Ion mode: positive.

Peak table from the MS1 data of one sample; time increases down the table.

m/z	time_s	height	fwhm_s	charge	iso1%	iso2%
735.684	979	1.1e1	4	-	-	-
593.533	979	4.9e1	10	-	-	-
226.946	979	4.4e1	23	-	-	-
672.582	979	3.5e1	7	-	-	-
626.595	979	3.2e1	8	-	-	-
704.646	979	2.8e1	8	-	-	-
229.136	979	2.7e1	3	-	-	-
570.545	979	2.5e1	7	-	-	-
716.632	979	2.3e1	4	-	-	-
470.442	979	2.0e1	4	-	-	-
561.483	979	1.9e1	4	-	-	-
243.880	979	1.9e1	4	-	-	-
112.089	979	1.7e1	16	-	-	-
507.223	979	1.2e1	2	-	-	-
633.549	980	4.4e1	6	-	-	-
656.551	980	4.2e1	6	1	62	-
688.604	980	3.8e1	4	-	-	-
619.550	980	3.7e1	7	-	-	-
677.613	980	3.2e1	4	-	-	-
541.490	980	1.6e1	4	-	-	-
650.592	980	5.6e1	4	-	-	-
586.494	980	3.7e1	5	-	-	-
143.963	980	3.4e1	4	-	-	-
514.495	980	2.9e1	10	-	-	-
518.429	980	2.0e1	7	-	-	-
482.428	980	1.8e1	4	-	-	-
494.443	980	1.6e1	5	-	-	-
707.452	980	1.1e1	5	-	-	-
775.668	980	9.1e0	5	-	-	-
576.500	981	5.3e1	6	-	-	-
522.461	981	3.6e1	21	-	-	-
565.512	981	3.2e1	11	-	-	-
510.456	981	3.0e1	9	-	-	-
485.316	981	1.7e1	4	-	-	-
591.516	981	4.9e1	7	-	-	-
538.497	981	4.6e1	6	-	-	-
640.510	981	2.6e1	7	-	-	-
746.649	981	2.0e1	4	-	-	-
406.309	981	1.7e1	3	-	-	-
676.614	982	5.4e1	3	-	-	-
607.552	982	4.7e1	15	-	-	-
574.481	982	3.8e1	7	-	-	-
698.602	982	2.6e1	2	-	-	-
671.562	982	2.5e1	4	-	-	-
682.581	982	2.1e1	4	-	-	-
185.110	982	1.3e1	5	-	-	-
638.595	982	5.8e1	16	-	-	-
616.529	982	5.0e1	9	-	-	-
146.983	982	4.6e1	18	-	-	-
413.246	982	3.6e1	10	-	-	-
567.528	982	3.3e1	7	-	-	-
661.587	982	3.1e1	4	-	-	-
498.470	982	2.6e1	5	-	-	-
718.629	982	2.6e1	3	-	-	-
535.457	982	2.3e1	6	-	-	-
102.097	982	1.5e1	4	-	-	-
632.547	983	5.7e1	4	-	-	-
610.572	983	5.6e1	8	-	-	-
651.588	983	3.4e1	5	-	-	-
443.299	983	1.9e1	7	-	-	-
487.320	983	1.6e1	6	-	-	-
619.537	983	4.4e1	5	-	-	-
672.575	983	3.8e1	9	-	-	-
512.482	983	3.7e1	2	-	-	-
524.480	984	4.3e1	8	-	-	-
562.479	984	4.3e1	5	-	-	-
678.630	984	4.2e1	6	-	-	-
742.658	984	2.0e1	6	-	-	-
140.997	984	2.0e1	8	-	-	-
401.920	984	1.3e1	3	-	-	-
486.453	984	1.2e1	5	-	-	-
733.686	984	1.1e1	4	-	-	-
664.609	984	4.3e1	4	-	-	-
586.477	984	2.8e1	6	-	-	-
611.586	984	2.8e1	10	-	-	-
571.439	984	2.2e1	5	-	-	-
397.265	984	1.8e1	6	-	-	-
243.110	984	1.0e1	3	-	-	-
602.516	985	5.4e1	18	-	-	-
579.523	985	4.5e1	4	-	-	-
563.481	985	3.0e1	10	-	-	-
555.512	985	2.2e1	4	-	-	-
559.463	985	2.0e1	5	-	-	-
559.332	985	1.3e1	5	-	-	-
646.575	985	5.8e1	7	-	-	-
702.632	985	3.3e1	6	-	-	-
647.554	985	3.2e1	7	-	-	-
937.490	985	2.3e1	4	-	-	-
715.140	985	1.4e1	7	-	-	-
124.086	985	1.4e1	5	-	-	-
658.566	986	4.4e1	8	-	-	-
621.561	986	4.3e1	7	-	-	-
574.493	986	4.2e1	12	-	-	-
540.496	986	4.2e1	4	-	-	-
441.280	986	4.2e1	7	-	-	-
652.613	986	4.2e1	10	-	-	-
744.665	986	2.5e1	4	-	-	-
559.437	986	1.6e1	5	-	-	-
102.091	986	1.5e1	4	-	-	-
537.481	986	2.5e1	7	-	-	-
572.467	986	2.3e1	4	-	-	-
518.436	986	2.3e1	4	-	-	-
523.466	986	1.7e1	3	-	-	-
457.303	986	1.4e1	4	-	-	-
149.026	986	1.1e1	6	-	-	-
644.555	987	5.8e1	8	-	-	-
552.502	987	5.7e1	7	-	-	-
678.602	987	4.5e1	4	-	-	-
583.557	987	2.8e1	6	-	-	-
670.553	987	2.7e1	4	-	-	-
730.639	987	2.6e1	6	-	-	-
675.589	987	2.3e1	5	-	-	-
170.096	987	2.3e1	9	-	-	-
722.561	987	1.6e1	4	-	-	-
105.957	987	1.1e1	9	-	-	-
624.581	988	4.6e1	4	-	-	-
635.582	988	3.4e1	3	-	-	-
547.444	988	2.5e1	5	-	-	-
625.613	988	2.0e1	5	-	-	-
628.528	988	3.7e1	20	-	-	-
649.597	988	3.4e1	6	-	-	-
570.536	988	3.1e1	5	-	-	-
430.897	988	2.1e1	3	-	-	-
519.417	988	1.6e1	4	-	-	-
515.339	988	1.6e1	5	-	-	-
501.362	988	1.2e1	5	-	-	-
610.578	989	4.9e1	4	-	-	-
603.524	989	3.3e1	3	-	-	-
229.131	989	3.1e1	5	-	-	-
616.518	989	4.5e1	9	-	-	-
129.989	989	3.0e1	15	-	-	-
520.447	989	2.4e1	6	-	-	-
482.433	989	1.6e1	3	-	-	-
583.538	990	2.3e1	3	-	-	-
635.574	990	4.2e1	5	-	-	-
630.534	990	3.9e1	5	-	-	-
182.188	990	3.5e1	16	-	-	-
512.478	990	3.2e1	5	-	-	-
103.961	990	2.5e1	25	-	-	-
546.452	990	2.4e1	5	-	-	-
145.959	990	1.2e1	5	-	-	-
391.285	990	1.0e1	4	-	-	-
588.494	991	4.5e1	9	-	-	-
644.553	991	4.3e1	7	-	-	-
497.460	991	1.9e1	5	-	-	-
701.606	991	1.9e1	5	-	-	-
749.458	991	1.5e1	5	-	-	-
564.499	991	5.5e1	6	-	-	-
596.554	991	5.3e1	13	-	-	-
660.587	991	5.0e1	4	-	-	-
658.574	991	4.1e1	3	-	-	-
682.593	991	2.8e1	5	-	-	-
746.675	991	2.0e1	4	-	-	-
562.484	992	4.3e1	6	-	-	-
690.622	992	3.8e1	5	-	-	-
712.624	992	2.7e1	3	-	-	-
600.503	992	2.7e1	4	-	-	-
587.485	992	2.1e1	5	-	-	-
732.588	992	2.1e1	3	-	-	-
541.501	992	1.8e1	4	-	-	-
528.501	992	1.7e1	4	-	-	-
581.533	992	3.9e1	11	-	-	-
563.502	992	2.8e1	5	-	-	-
535.443	992	2.0e1	4	-	-	-
112.091	992	1.8e1	3	-	-	-
664.613	993	5.6e1	6	-	-	-
538.491	993	5.1e1	6	-	-	-
645.548	993	3.4e1	8	-	-	-
724.614	993	1.4e1	3	-	-	-
767.637	993	7.5e0	4	-	-	-
509.343	993	7.1e0	5	-	-	-
607.539	993	4.3e1	5	-	-	-
603.500	993	3.4e1	4	-	-	-
515.334	993	2.6e1	4	-	-	-
655.557	993	2.6e1	8	-	-	-
143.962	993	1.5e1	6	-	-	-
537.863	993	1.4e1	5	-	-	-
139.992	993	1.4e1	3	-	-	-
540.507	994	4.4e1	7	-	-	-
548.473	994	3.6e1	19	-	-	-
579.515	994	3.6e1	4	-	-	-
633.564	994	3.4e1	3	-	-	-
546.465	994	3.0e1	6	-	-	-
549.481	994	2.8e1	5	-	-	-
698.588	994	2.7e1	7	-	-	-
525.490	994	2.1e1	4	-	-	-
719.555	994	1.5e1	6	-	-	-
637.597	994	4.4e1	12	-	-	-
605.539	994	3.8e1	4	-	-	-
647.576	994	3.3e1	5	-	-	-
700.614	994	2.6e1	6	-	-	-
673.580	994	2.1e1	6	-	-	-
610.571	995	5.6e1	4	-	-	-
678.625	995	4.7e1	7	-	-	-
621.557	995	4.3e1	3	-	-	-
526.495	995	3.5e1	10	-	-	-
589.494	995	3.0e1	4	-	-	-
533.439	995	1.9e1	5	-	-	-
581.544	996	4.6e1	5	-	-	-
676.601	996	4.3e1	5	-	-	-
688.622	996	3.7e1	5	-	-	-
597.562	996	2.9e1	6	-	-	-
555.522	996	2.7e1	6	-	-	-
537.460	996	2.4e1	5	-	-	-
541.510	996	1.7e1	5	-	-	-
226.948	997	5.8e1	10	-	-	-
674.590	997	5.0e1	7	-	-	-
600.492	997	2.9e1	4	-	-	-
693.621	997	2.5e1	4	-	-	-
756.673	997	1.7e1	5	-	-	-
259.139	997	1.5e1	4	-	-	-
669.535	997	1.4e1	4	-	-	-
631.527	997	3.7e1	6	-	-	-
625.586	997	2.9e1	4	-	-	-
542.530	997	2.3e1	7	-	-	-
573.457	997	2.1e1	5	-	-	-
139.996	997	1.6e1	2	-	-	-
660.574	998	4.4e1	4	-	-	-
651.597	998	3.3e1	5	-	-	-
601.496	998	2.3e1	7	-	-	-
653.599	998	2.0e1	6	-	-	-
572.462	998	2.0e1	5	-	-	-
505.406	998	1.1e1	4	-	-	-
536.483	998	3.6e1	7	-	-	-
645.557	998	3.6e1	10	-	-	-
665.624	998	3.4e1	4	-	-	-
553.500	998	2.8e1	7	-	-	-
552.507	999	5.7e1	13	-	-	-
646.568	999	5.2e1	22	-	-	-
630.537	999	4.8e1	9	-	-	-
664.626	999	4.6e1	5	-	-	-
602.522	999	4.4e1	4	-	-	-
129.990	999	4.1e1	27	-	-	-
184.989	999	9.1e0	3	-	-	-
618.538	999	5.3e1	5	-	-	-
609.562	999	4.4e1	3	-	-	-
641.506	999	3.2e1	4	-	-	-
508.434	999	2.8e1	5	-	-	-
560.468	999	2.8e1	8	-	-	-
523.459	999	1.6e1	2	-	-	-
197.970	999	1.2e1	3	-	-	-
590.520	1000	5.7e1	7	-	-	-
652.606	1000	4.8e1	5	-	-	-
577.505	1000	3.8e1	6	-	-	-
720.673	1000	3.2e1	2	-	-	-
726.623	1000	1.6e1	3	-	-	-
158.964	1000	4.5e1	17	-	-	-
443.301	1000	2.6e1	5	-	-	-
562.489	1001	4.5e1	6	-	-	-
614.522	1001	3.4e1	7	-	-	-
704.615	1001	3.2e1	4	-	-	-
102.134	1001	3.1e1	16	-	-	-
515.320	1001	3.0e1	5	-	-	-
662.597	1001	5.3e1	6	-	-	-
588.505	1001	4.4e1	12	-	-	-
565.502	1001	3.4e1	10	-	-	-
718.660	1001	2.7e1	6	-	-	-
304.965	1001	1.8e1	3	-	-	-
671.556	1001	1.7e1	4	-	-	-
593.526	1002	4.4e1	4	-	-	-
644.551	1002	3.9e1	2	-	-	-
673.588	1002	2.6e1	4	-	-	-
689.615	1002	2.2e1	7	-	-	-
469.886	1002	2.0e1	6	-	-	-
514.488	1002	1.4e1	6	-	-	-
436.314	1002	5.5e1	6	-	-	-
568.541	1002	5.0e1	11	-	-	-
579.517	1002	3.7e1	8	-	-	-
720.641	1002	3.5e1	3	-	-	-
167.036	1002	3.4e1	4	-	-	-
702.614	1002	3.4e1	4	-	-	-
338.324	1002	2.8e1	6	-	-	-
687.600	1002	2.1e1	6	-	-	-
612.134	1003	5.0e1	10	-	-	-
538.483	1003	4.2e1	7	-	-	-
635.571	1003	4.1e1	10	-	-	-
526.502	1003	3.8e1	5	-	-	-
605.535	1003	3.8e1	4	-	-	-
623.574	1003	3.8e1	7	-	-	-
430.887	1003	2.9e1	7	-	-	-
102.096	1003	1.8e1	7	-	-	-
754.646	1003	1.5e1	7	-	-	-
628.539	1003	3.1e1	4	-	-	-
624.152	1003	2.8e1	6	-	-	-
615.097	1003	2.8e1	6	-	-	-
531.431	1003	1.4e1	4	-	-	-
660.586	1004	4.9e1	9	-	-	-
607.546	1004	4.9e1	11	-	-	-
783.503	1004	4.6e1	4	-	-	-
522.465	1004	3.7e1	16	-	-	-
570.552	1004	3.2e1	8	-	-	-
657.549	1004	2.8e1	6	-	-	-
747.638	1004	1.3e1	5	-	-	-
112.089	1004	2.2e1	4	-	-	-
706.559	1004	1.8e1	4	-	-	-
626.142	1004	1.6e1	6	-	-	-
603.517	1005	3.3e1	4	-	-	-
523.461	1005	2.6e1	4	-	-	-
613.128	1005	2.1e1	3	-	-	-
186.147	1005	1.8e1	5	-	-	-
593.539	1005	4.5e1	5	-	-	-
682.566	1005	2.6e1	7	-	-	-
639.156	1005	1.9e1	6	-	-	-
712.616	1005	1.7e1	5	-	-	-
576.501	1006	5.4e1	9	-	-	-
686.612	1006	3.0e1	4	-	-	-
710.619	1006	2.4e1	3	-	-	-
528.515	1006	1.9e1	7	-	-	-
484.440	1006	1.4e1	5	-	-	-
301.132	1006	1.3e1	5	-	-	-
638.599	1006	5.3e1	4	-	-	-
621.564	1006	4.6e1	8	-	-	-
549.472	1006	3.1e1	21	-	-	-
583.549	1006	2.4e1	8	-	-	-
103.962	1006	2.2e1	2	-	-	-
471.291	1006	2.0e1	5	-	-	-
487.330	1006	2.0e1	6	-	-	-
568.406	1006	1.7e1	9	-	-	-
401.918	1006	1.6e1	8	-	-	-
587.482	1007	4.4e1	7	-	-	-
540.510	1007	4.3e1	8	-	-	-
645.553	1007	3.8e1	5	-	-	-
631.534	1007	3.6e1	4	-	-	-
605.525	1007	3.4e1	4	-	-	-
615.502	1007	3.2e1	6	-	-	-
215.122	1007	3.2e1	10	-	-	-
102.130	1007	2.8e1	6	-	-	-
639.495	1007	2.3e1	5	-	-	-
685.574	1007	1.6e1	4	-	-	-
615.513	1007	2.9e1	9	-	-	-
584.558	1007	2.6e1	3	-	-	-
572.484	1007	2.5e1	5	-	-	-
471.303	1007	2.1e1	7	-	-	-
709.609	1007	2.1e1	7	-	-	-
541.522	1007	1.9e1	8	-	-	-
759.593	1007	1.6e1	4	-	-	-
445.303	1007	8.1e0	5	-	-	-
273.158	1008	4.7e1	27	-	-	-
660.578	1008	4.4e1	7	-	-	-
644.553	1008	4.3e1	5	-	-	-
603.507	1008	3.6e1	8	-	-	-
362.907	1008	3.2e1	11	-	-	-
535.456	1008	2.5e1	4	-	-	-
102.088	1008	1.8e1	4	-	-	-
533.450	1008	1.7e1	3	-	-	-
105.957	1008	9.7e0	6	-	-	-
619.534	1008	4.6e1	10	-	-	-
633.562	1008	4.6e1	5	-	-	-
607.531	1008	4.3e1	4	-	-	-
700.601	1008	3.2e1	3	1	60	-
565.513	1008	3.1e1	6	-	-	-
627.519	1008	3.0e1	4	-	-	-
563.479	1008	2.9e1	6	-	-	-
720.655	1008	2.5e1	5	-	-	-
583.433	1008	1.6e1	6	-	-	-
157.085	1008	1.1e1	5	-	-	-
576.499	1009	5.1e1	11	-	-	-
690.629	1009	4.6e1	8	1	45	-
692.643	1009	4.2e1	11	-	-	-
561.464	1009	2.7e1	4	-	-	-
586.481	1009	2.5e1	6	-	-	-
598.556	1009	2.4e1	4	-	-	-
484.452	1009	1.7e1	4	-	-	-
639.162	1009	9.1e0	3	-	-	-
574.487	1009	4.4e1	4	-	-	-
588.504	1009	4.2e1	3	-	-	-
652.619	1009	3.9e1	5	-	-	-
215.128	1009	2.9e1	5	-	-	-
585.471	1009	2.5e1	6	-	-	-
273.154	1010	3.8e1	8	-	-	-
601.504	1010	3.1e1	7	-	-	-
555.531	1010	2.4e1	6	-	-	-
185.114	1010	1.6e1	3	-	-	-
746.676	1010	1.6e1	5	-	-	-
802.699	1010	1.1e1	5	-	-	-
660.573	1010	5.8e1	10	-	-	-
638.594	1010	5.4e1	4	-	-	-
591.518	1010	3.8e1	8	-	-	-
535.486	1010	1.8e1	4	-	-	-
304.963	1011	3.2e1	6	-	-	-
641.531	1011	2.9e1	11	-	-	-
670.567	1011	2.9e1	4	-	-	-
547.452	1011	2.5e1	6	-	-	-
512.476	1011	2.3e1	3	-	-	-
572.464	1011	2.3e1	4	-	-	-
599.482	1011	2.3e1	3	-	-	-
112.091	1011	2.2e1	14	-	-	-
688.612	1011	4.5e1	3	-	-	-
617.525	1011	4.1e1	10	-	-	-
523.462	1011	2.5e1	6	-	-	-
217.099	1011	2.2e1	4	-	-	-
756.672	1011	1.6e1	3	-	-	-
525.471	1012	2.4e1	3	-	-	-
674.597	1012	5.2e1	14	-	-	-
593.523	1012	4.9e1	4	-	-	-
611.584	1012	3.3e1	4	-	-	-
392.270	1012	2.5e1	4	-	-	-
149.025	1012	2.1e1	2	-	-	-
186.149	1012	1.9e1	9	-	-	-
605.530	1013	4.8e1	11	-	-	-
